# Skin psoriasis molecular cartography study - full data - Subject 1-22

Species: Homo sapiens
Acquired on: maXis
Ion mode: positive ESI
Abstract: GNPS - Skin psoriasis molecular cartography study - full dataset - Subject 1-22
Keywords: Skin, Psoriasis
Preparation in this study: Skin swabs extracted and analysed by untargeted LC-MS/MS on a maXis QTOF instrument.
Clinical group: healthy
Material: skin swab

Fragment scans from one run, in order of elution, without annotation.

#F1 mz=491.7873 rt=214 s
* 87.0451 10
* 89.0609 20
* 107.0741 11
* 131.0720 8
* 133.0863 100
* 177.1127 32
* 178.1157 10
* 179.0757 14
* 182.0820 8
* 188.1012 14
* 191.0978 8
* 191.9846 12
* 199.1809 7
* 219.1108 7
* 221.1420 13
* 236.9978 7
* 247.1229 7
* 254.1444 11
* 256.1190 9
* 262.0969 11
* 264.0966 10
* 275.2120 7
* 283.1759 17
* 287.1259 9
* 305.1667 7
* 307.1147 7
* 314.1610 6
* 321.1192 10
* 328.2163 8
* 332.2152 9
* 397.2373 7
* 435.2267 7
* 437.2366 10
* 463.2442 10
* 483.2725 8
* 483.7840 10

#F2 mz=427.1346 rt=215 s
* 165.0915 7
* 170.0545 3
* 181.0434 3
* 187.1050 9
* 191.0732 7
* 195.1119 6
* 205.0854 5
* 209.1130 7
* 230.0497 7
* 235.0938 10
* 258.1877 5
* 259.0855 9
* 265.1794 4
* 293.0069 5
* 307.1156 5
* 309.1114 4
* 309.1802 8
* 314.1422 4
* 321.0759 6
* 335.1659 7
* 353.1021 3
* 379.0956 4
* 382.2439 9
* 391.1818 10
* 396.1743 6
* 407.2356 5
* 411.2686 9
* 425.1233 7
* 425.2366 11
* 425.3353 4
* 427.1368 100

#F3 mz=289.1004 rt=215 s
* 129.0493 21
* 134.1045 22
* 189.9909 22
* 215.1005 22
* 247.0622 19
* 253.1767 24
* 255.1755 19
* 257.0377 13
* 265.0859 11
* 287.0739 26
* 289.1021 100

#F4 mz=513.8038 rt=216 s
* 89.0587 59
* 133.0853 100
* 166.0917 17
* 177.1088 55
* 178.1134 36
* 188.1023 39
* 193.1598 17
* 205.1201 20
* 218.1045 20
* 221.1372 88
* 239.1515 32
* 240.1144 20
* 249.1402 28
* 251.0440 15
* 277.0939 15
* 281.0983 20
* 283.1744 20
* 287.1628 15
* 288.1455 15
* 298.1602 20
* 313.0756 16
* 321.1205 15
* 342.1818 16
* 343.6661 15
* 353.2221 20
* 364.7171 22
* 377.2091 15
* 395.1123 20
* 408.2341 28
* 450.2839 18
* 499.2314 17
* 505.2784 21
* 505.7931 20
* 506.3053 18

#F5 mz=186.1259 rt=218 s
* 93.0711 10
* 97.0502 7
* 98.9851 6
* 107.0550 9
* 127.0968 11
* 139.0764 6
* 139.1104 8
* 144.0918 8
* 145.0656 7
* 145.1003 18
* 145.1576 2
* 145.1739 2
* 146.1084 6
* 155.0898 10
* 163.1148 85
* 164.1217 13
* 165.1116 5
* 169.0894 12
* 181.1239 54
* 181.9532 8
* 182.1259 13
* 186.1288 100

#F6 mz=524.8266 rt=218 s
* 89.0584 20
* 113.0645 6
* 117.0878 7
* 124.0794 5
* 131.0703 5
* 133.0855 100
* 134.0877 14
* 155.1010 7
* 177.1115 47
* 178.1118 17
* 181.0504 8
* 188.1003 22
* 195.1266 7
* 201.1099 7
* 209.0676 5
* 212.1354 6
* 221.1391 29
* 225.0677 6
* 241.1008 7
* 252.1150 5
* 254.1436 7
* 265.1612 9
* 267.1485 6
* 284.1839 6
* 298.0612 6
* 301.1131 5
* 309.1889 6
* 327.1128 8
* 327.1937 7
* 339.1971 7
* 353.2135 9
* 354.2228 6
* 362.1473 6
* 369.1344 5
* 441.2599 7
* 490.1032 6

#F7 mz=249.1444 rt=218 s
* 171.1005 26
* 181.0546 28
* 205.0979 24
* 233.0434 14
* 249.1441 100

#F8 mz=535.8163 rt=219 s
* 89.0590 20
* 113.0586 6
* 117.0897 7
* 131.0730 7
* 133.0829 33
* 134.0859 7
* 166.0858 7
* 175.0890 6
* 177.1098 100
* 178.1129 7
* 179.0687 7
* 200.0918 8
* 221.1482 6
* 222.0898 7
* 245.0463 7
* 256.0811 8
* 261.1302 12
* 265.1638 8
* 283.1765 8
* 287.1439 12
* 301.0977 8
* 331.1640 8
* 339.1761 8
* 359.1632 8
* 365.1995 6
* 376.1167 6
* 393.1376 10
* 455.0816 8
* 479.2414 11
* 480.8016 9
* 524.8224 8
* 527.3445 8
* 535.8109 10

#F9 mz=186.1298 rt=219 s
* 87.0275 15
* 93.0365 9
* 145.0805 16
* 145.1050 15
* 163.1159 100
* 163.9413 15
* 164.1201 26
* 165.1210 5
* 169.0807 15
* 181.1241 31
* 182.1247 7
* 182.9506 11
* 186.1285 63

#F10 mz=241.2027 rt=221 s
* 85.0636 84
* 95.0799 72
* 123.0767 88
* 123.1134 54
* 125.0665 78
* 133.1035 25
* 177.1230 54
* 179.1104 72
* 195.0792 100
* 195.1178 64
* 223.1267 67
* 225.1107 93
* 226.1702 79

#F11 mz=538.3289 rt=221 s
* 89.0601 36
* 109.0616 8
* 113.0616 8
* 131.0683 7
* 133.0871 100
* 135.0925 8
* 156.1012 10
* 161.0634 9
* 164.1045 10
* 175.0998 20
* 177.1098 86
* 178.1252 8
* 181.0447 9
* 195.1167 9
* 221.1369 31
* 239.1512 7
* 255.0863 9
* 263.0170 8
* 283.1735 17
* 284.0510 11
* 295.0503 9
* 307.1750 9
* 308.1470 12
* 319.1115 11
* 333.0393 8
* 355.1335 7
* 373.1784 8
* 397.2570 14
* 398.1478 10
* 435.2585 8
* 441.2766 7
* 481.2589 8
* 501.2435 10
* 516.3149 7
* 535.2570 9
* 536.8199 8

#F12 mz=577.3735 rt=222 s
* 89.0637 19
* 113.0612 10
* 115.0751 11
* 117.0881 20
* 131.0692 12
* 133.0840 76
* 134.0900 18
* 157.0855 12
* 163.0190 15
* 166.0901 13
* 177.1123 100
* 199.1261 25
* 209.0780 13
* 221.1483 20
* 232.1317 13
* 237.1383 14
* 251.0748 11
* 265.1613 13
* 267.1658 12
* 277.0911 18
* 295.6917 12
* 305.1491 11
* 325.1822 11
* 331.1613 12
* 337.1029 11
* 340.1095 11
* 351.2079 11
* 415.2672 16
* 435.2057 11
* 469.3240 15
* 505.2823 11
* 523.2777 21
* 562.3431 12
* 567.3021 17
* 571.8322 12
* 575.1857 14

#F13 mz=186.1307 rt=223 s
* 93.0341 9
* 99.0614 22
* 101.0376 10
* 128.0928 11
* 128.9503 13
* 131.0839 9
* 145.1033 13
* 151.0762 9
* 153.9603 13
* 163.1163 80
* 164.1130 44
* 166.1165 14
* 169.0872 11
* 181.1224 79
* 181.9396 8
* 186.1283 100

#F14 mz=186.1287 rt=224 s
* 85.0462 9
* 107.0487 7
* 121.0990 12
* 123.1087 3
* 127.0932 8
* 135.0882 5
* 145.1010 9
* 163.1134 100
* 164.1092 11
* 165.1118 12
* 166.0653 2
* 181.0845 5
* 181.1248 23
* 182.1305 4
* 186.1309 65

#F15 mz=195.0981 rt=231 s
* 133.0847 12
* 136.0591 7
* 155.1414 11
* 163.0373 9
* 179.1319 12
* 191.0322 8
* 195.0964 100

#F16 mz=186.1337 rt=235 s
* 79.0200 10
* 95.0168 6
* 107.0553 4
* 111.0440 8
* 125.1366 10
* 126.0741 10
* 127.0927 23
* 128.0983 11
* 130.0582 2
* 145.1035 8
* 146.1028 8
* 148.0196 5
* 163.1129 100
* 164.1244 13
* 170.0614 8
* 181.0143 4
* 181.0905 8
* 181.1231 68
* 182.1221 8
* 182.1385 12

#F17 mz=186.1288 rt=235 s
* 75.0276 6
* 81.0744 5
* 107.0564 10
* 111.0811 2
* 121.0714 4
* 143.0844 6
* 145.1092 8
* 146.1014 5
* 157.1320 1
* 163.1138 87
* 164.1139 5
* 167.1051 1
* 169.1192 7
* 181.1243 33
* 181.9491 4
* 182.1256 20
* 182.2087 2
* 186.1277 100

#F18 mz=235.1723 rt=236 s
* 159.1100 68
* 190.0919 62
* 190.1314 94
* 192.1351 100
* 205.0970 82
* 229.9953 54

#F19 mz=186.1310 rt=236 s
* 93.0337 5
* 127.1006 6
* 145.1068 9
* 163.1131 100
* 164.1193 7
* 181.1259 39
* 182.1237 7
* 186.1308 42

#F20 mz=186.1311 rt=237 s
* 127.0877 10
* 134.0172 7
* 137.0160 8
* 145.1160 10
* 146.1042 11
* 163.0046 13
* 163.1133 100
* 164.1140 9
* 165.1053 9
* 181.1248 24
* 184.1294 12
* 186.1318 80

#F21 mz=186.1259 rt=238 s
* 89.0427 10
* 99.0584 8
* 104.0701 3
* 105.0546 11
* 121.0715 12
* 127.0935 9
* 163.1136 100
* 164.1070 6
* 167.1058 6
* 169.0871 11
* 180.0134 6
* 181.1244 24
* 186.1290 71

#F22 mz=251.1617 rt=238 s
* 83.0860 3
* 99.0457 19
* 133.1079 16
* 165.0929 13
* 182.9930 11
* 193.1253 20
* 251.1608 100

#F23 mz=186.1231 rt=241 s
* 77.0048 6
* 89.0415 3
* 93.0368 4
* 99.0638 3
* 103.1309 1
* 118.0724 3
* 127.0939 18
* 145.1028 9
* 146.0954 2
* 162.0025 4
* 163.1127 100
* 165.1118 3
* 181.1221 7
* 181.9712 5
* 182.1272 3
* 183.1338 3

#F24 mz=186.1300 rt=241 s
* 88.0249 5
* 99.0635 4
* 107.0580 4
* 121.0984 4
* 127.0940 6
* 141.0928 6
* 144.9677 4
* 145.1017 8
* 153.1287 3
* 157.0891 5
* 162.9378 2
* 163.0334 2
* 163.1143 100
* 164.1137 18
* 165.1177 8
* 165.1715 1
* 166.1783 1
* 167.1049 3
* 181.1230 29
* 186.1304 71

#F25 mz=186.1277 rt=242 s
* 108.0501 5
* 113.9606 2
* 127.0943 29
* 135.0846 6
* 145.0775 5
* 145.1031 26
* 163.1125 100
* 164.1218 17
* 165.1132 6
* 181.1233 26
* 182.1342 8
* 184.0487 2
* 186.1315 85

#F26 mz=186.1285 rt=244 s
* 75.0249 4
* 76.0259 3
* 81.0028 3
* 91.0539 3
* 93.0364 3
* 95.0123 4
* 121.0672 3
* 125.0236 2
* 127.0895 8
* 145.1045 15
* 161.1035 4
* 162.8054 3
* 163.0015 3
* 163.1131 100
* 164.0364 2
* 164.1161 10
* 165.1228 3
* 167.1085 3
* 167.1433 4
* 168.0665 2
* 170.0570 1
* 176.0106 2
* 181.0095 2
* 181.1220 32
* 182.1252 2
* 186.1303 76

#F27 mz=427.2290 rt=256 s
* 103.0740 77
* 129.0887 71
* 149.0961 100
* 167.1086 64
* 169.1002 51
* 193.1117 23
* 201.1030 73
* 209.0565 27
* 209.1526 51
* 224.0424 43
* 228.1306 49
* 238.7853 17
* 239.0681 58
* 245.1463 49
* 249.0622 54
* 257.1855 37
* 267.1125 30
* 267.1585 59
* 277.0902 57
* 277.1785 59
* 285.1037 24
* 287.0309 58
* 287.1090 44
* 291.1621 33
* 321.1760 29
* 325.1765 49
* 326.1137 52
* 341.1676 76
* 344.0971 74
* 369.1696 14
* 387.0796 40
* 389.3266 86
* 393.2278 81
* 406.1532 30
* 425.2440 36
* 425.2830 52

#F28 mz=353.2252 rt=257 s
* 123.0733 13
* 123.8604 5
* 146.0744 7
* 173.0830 11
* 179.0677 9
* 192.9457 14
* 197.1193 10
* 207.0618 14
* 221.1288 5
* 221.1575 11
* 223.1299 13
* 227.0589 9
* 243.1662 9
* 261.1960 13
* 265.0924 9
* 265.1335 19
* 268.0884 8
* 285.1304 9
* 300.8414 4
* 303.1313 7
* 317.2290 11
* 335.1785 9
* 337.2153 8
* 351.2095 27
* 353.2238 100

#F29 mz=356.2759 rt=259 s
* 109.1005 7
* 143.0691 7
* 167.0652 3
* 168.0364 8
* 171.1313 2
* 189.1065 2
* 211.1314 7
* 217.1413 6
* 218.1456 5
* 221.1612 4
* 244.9835 5
* 257.1884 6
* 277.0815 4
* 319.2158 7
* 321.1666 4
* 325.1495 3
* 326.1560 5
* 354.2364 10
* 356.2753 100

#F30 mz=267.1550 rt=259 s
* 99.0793 16
* 123.0861 16
* 155.1018 21
* 176.0830 26
* 203.0193 5
* 227.0606 12
* 237.0292 16
* 249.1476 15
* 267.1511 100
